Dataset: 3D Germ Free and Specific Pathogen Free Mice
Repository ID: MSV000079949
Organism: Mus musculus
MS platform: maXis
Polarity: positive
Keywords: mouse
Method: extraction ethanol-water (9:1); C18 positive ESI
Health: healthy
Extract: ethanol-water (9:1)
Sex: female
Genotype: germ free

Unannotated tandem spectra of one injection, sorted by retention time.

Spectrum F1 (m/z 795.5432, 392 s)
ProductMz, rel_int
795.5436, 1.00
716.3964, 0.17
423.2780, 0.27
417.2544, 0.20
408.2379, 0.23
407.2386, 0.25
397.2350, 0.24
393.2576, 0.26
317.8591, 0.17
239.1451, 0.18

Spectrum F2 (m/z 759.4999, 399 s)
ProductMz, rel_int
498.2489, 0.10
439.7102, 0.07
435.1826, 0.07
433.2027, 0.07
393.2535, 0.09
392.2493, 0.32
391.2433, 1.00
367.2390, 0.07
184.0747, 0.20
147.1240, 0.09

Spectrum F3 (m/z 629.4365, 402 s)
ProductMz, rel_int
351.2054, 0.06
335.1921, 0.07
334.2074, 0.18
333.2032, 1.00
320.2254, 0.14
319.2245, 0.60
317.2114, 0.07
317.1758, 0.06
305.1785, 0.05
301.2132, 0.32

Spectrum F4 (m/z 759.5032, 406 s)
ProductMz, rel_int
441.2564, 0.06
392.2501, 0.28
391.2457, 1.00
313.2845, 0.07
209.0778, 0.06
184.0778, 0.18
123.0568, 0.06
112.9835, 0.06
105.0793, 0.06
70.8772, 0.06

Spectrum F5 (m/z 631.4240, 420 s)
ProductMz, rel_int
371.2182, 0.24
354.1996, 0.29
353.1978, 1.00
336.1874, 0.56
335.1891, 1.00
333.2047, 0.80
320.2236, 0.24
319.2219, 0.23
317.1803, 0.76
184.0758, 0.49

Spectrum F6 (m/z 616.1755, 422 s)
ProductMz, rel_int
616.1754, 1.00
614.1839, 0.21
558.1648, 0.29
335.1960, 0.15
322.2738, 0.20
320.2207, 0.20
319.2231, 0.44
311.2558, 0.17
293.2081, 0.36
184.0768, 0.21

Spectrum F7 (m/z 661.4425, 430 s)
ProductMz, rel_int
371.2160, 0.13
367.2232, 0.58
366.1355, 0.23
365.2106, 0.13
365.1348, 1.00
343.2220, 0.17
333.2031, 0.11
318.2081, 0.19
317.2096, 0.71
184.0773, 0.41

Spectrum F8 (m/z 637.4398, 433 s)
ProductMz, rel_int
494.3470, 0.09
343.2203, 0.09
341.2021, 0.09
341.1619, 0.08
318.2085, 0.18
317.2087, 0.65
283.2032, 0.08
185.0774, 0.17
184.0767, 1.00
86.1065, 0.08

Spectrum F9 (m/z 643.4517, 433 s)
ProductMz, rel_int
351.2410, 0.04
350.2373, 0.27
349.2351, 1.00
347.2213, 0.04
322.2727, 0.05
318.2176, 0.09
317.2093, 0.33
314.1068, 0.04
196.0482, 0.04
184.0742, 0.07

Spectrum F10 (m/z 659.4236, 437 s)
ProductMz, rel_int
367.2217, 0.21
366.1418, 0.62
365.2117, 0.55
365.1347, 0.89
343.2257, 0.38
342.2157, 0.27
341.2076, 1.00
339.1891, 0.28
317.2061, 0.96
184.0773, 0.62

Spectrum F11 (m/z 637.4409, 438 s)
ProductMz, rel_int
345.2349, 0.17
345.1938, 0.13
343.2234, 0.22
341.2068, 0.26
318.2174, 0.21
317.2082, 0.45
209.1059, 0.20
184.0752, 1.00
118.1021, 0.13
117.0653, 0.13

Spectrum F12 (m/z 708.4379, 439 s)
ProductMz, rel_int
659.4112, 0.10
658.4055, 0.21
567.4030, 0.12
393.2541, 0.09
367.2140, 0.11
365.2712, 0.09
349.2365, 0.09
345.2453, 0.09
184.0769, 1.00
181.0768, 0.08

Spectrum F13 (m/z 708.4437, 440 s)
ProductMz, rel_int
521.4074, 0.11
381.2939, 0.12
349.2330, 0.20
267.2635, 0.10
259.1786, 0.10
185.0821, 0.19
184.0765, 1.00
159.0973, 0.10
109.0731, 0.11
86.1084, 0.12

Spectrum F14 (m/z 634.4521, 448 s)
ProductMz, rel_int
632.4105, 0.10
357.2004, 0.11
346.1110, 0.11
319.2252, 0.14
293.2088, 0.10
292.2973, 0.10
291.2301, 0.17
184.0759, 1.00
177.1201, 0.21
127.1582, 0.13

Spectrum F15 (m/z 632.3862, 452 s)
ProductMz, rel_int
632.3834, 0.12
341.1980, 0.10
333.2305, 0.10
319.2286, 0.11
278.2004, 0.08
267.0841, 0.08
213.0793, 0.09
209.1198, 0.10
184.0754, 1.00
153.8335, 0.08

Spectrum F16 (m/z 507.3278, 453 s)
ProductMz, rel_int
507.3278, 1.00
499.1499, 0.15
478.3643, 0.13
353.1992, 0.14
319.2146, 0.18
215.0954, 0.14
170.9824, 0.14
152.1889, 0.18
145.0674, 0.14
104.1151, 0.16

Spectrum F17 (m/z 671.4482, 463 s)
ProductMz, rel_int
526.0429, 0.09
478.3529, 0.12
477.3523, 0.17
350.2988, 0.09
349.2764, 0.15
348.2217, 0.28
347.2186, 1.00
344.2328, 0.10
241.2371, 0.09
184.0776, 0.17

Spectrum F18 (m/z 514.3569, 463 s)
ProductMz, rel_int
495.3982, 0.72
331.2066, 1.00
289.0910, 0.73
257.2496, 0.66
205.0869, 0.60
186.1187, 0.62
169.1987, 0.60
159.1449, 0.59
140.0810, 0.57
89.0696, 0.63

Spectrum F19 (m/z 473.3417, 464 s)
ProductMz, rel_int
473.3443, 1.00
279.2065, 0.10
277.2073, 0.08
259.0602, 0.09
211.0651, 0.10
184.0769, 0.08
175.1190, 0.08
160.0917, 0.09
133.1076, 0.09
95.0920, 0.11

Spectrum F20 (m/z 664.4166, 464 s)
ProductMz, rel_int
477.3585, 0.36
367.3003, 0.13
366.3028, 0.12
355.2221, 0.20
333.2381, 0.34
321.2465, 0.11
319.2242, 0.20
185.0741, 0.11
184.0755, 1.00
60.0634, 0.13

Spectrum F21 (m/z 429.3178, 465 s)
ProductMz, rel_int
429.3176, 1.00
312.2917, 0.08
291.0955, 0.07
255.1305, 0.06
245.1897, 0.06
240.1794, 0.06
201.1013, 0.07
184.0743, 0.10
166.0977, 0.06
132.1029, 0.10

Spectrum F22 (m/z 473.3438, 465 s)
ProductMz, rel_int
473.3421, 1.00
451.3282, 0.09
402.2018, 0.10
333.2306, 0.09
294.0775, 0.09
223.0893, 0.08
215.1072, 0.09
213.1090, 0.08
140.0717, 0.08
109.1064, 0.09

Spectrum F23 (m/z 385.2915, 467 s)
ProductMz, rel_int
385.2945, 1.00
325.3317, 0.06
324.3245, 0.19
324.0882, 0.06
229.1089, 0.07
187.1208, 0.06
179.1482, 0.07
139.9635, 0.07
109.1085, 0.11
90.0704, 0.06

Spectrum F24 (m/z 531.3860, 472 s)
ProductMz, rel_int
531.3849, 1.00
343.2256, 0.14
305.2400, 0.14
293.0628, 0.17
283.1403, 0.13
194.1328, 0.16
182.0601, 0.13
164.9404, 0.13
123.9889, 0.14
117.0957, 0.13

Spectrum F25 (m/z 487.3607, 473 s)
ProductMz, rel_int
487.3604, 1.00
388.1275, 0.10
367.2071, 0.09
277.0887, 0.08
259.0671, 0.08
242.2760, 0.08
236.0083, 0.09
215.1097, 0.18
186.9715, 0.09
86.1048, 0.10

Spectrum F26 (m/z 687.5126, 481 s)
ProductMz, rel_int
425.2051, 0.09
386.1361, 0.08
378.2686, 0.20
377.2645, 0.64
376.2515, 0.09
334.2455, 0.12
333.2384, 1.00
275.2219, 0.08
272.2554, 0.09
184.0747, 0.19

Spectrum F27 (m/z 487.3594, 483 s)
ProductMz, rel_int
487.3609, 1.00
477.1100, 0.15
405.2223, 0.14
288.1058, 0.13
241.0835, 0.14
226.1255, 0.14
142.9592, 0.16
135.1199, 0.16
118.0916, 0.16
86.1049, 0.13

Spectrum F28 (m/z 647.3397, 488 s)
ProductMz, rel_int
647.3424, 1.00
644.3447, 0.14
426.9366, 0.13
398.4471, 0.12
337.2193, 0.12
291.2239, 0.22
184.0762, 0.87
183.8127, 0.14
173.0576, 0.12
110.1115, 0.13

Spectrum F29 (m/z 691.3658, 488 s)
ProductMz, rel_int
691.3617, 1.00
689.4016, 0.15
464.3044, 0.18
377.2661, 0.58
337.2631, 0.17
336.2873, 0.35
335.2616, 0.19
330.9844, 0.15
244.1293, 0.18
184.0753, 0.41

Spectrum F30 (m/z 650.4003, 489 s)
ProductMz, rel_int
648.3456, 0.34
647.3346, 0.22
590.2079, 0.10
475.3424, 0.11
259.0983, 0.10
215.1068, 0.13
194.1405, 0.10
184.0761, 1.00
163.1136, 0.10
150.9431, 0.10
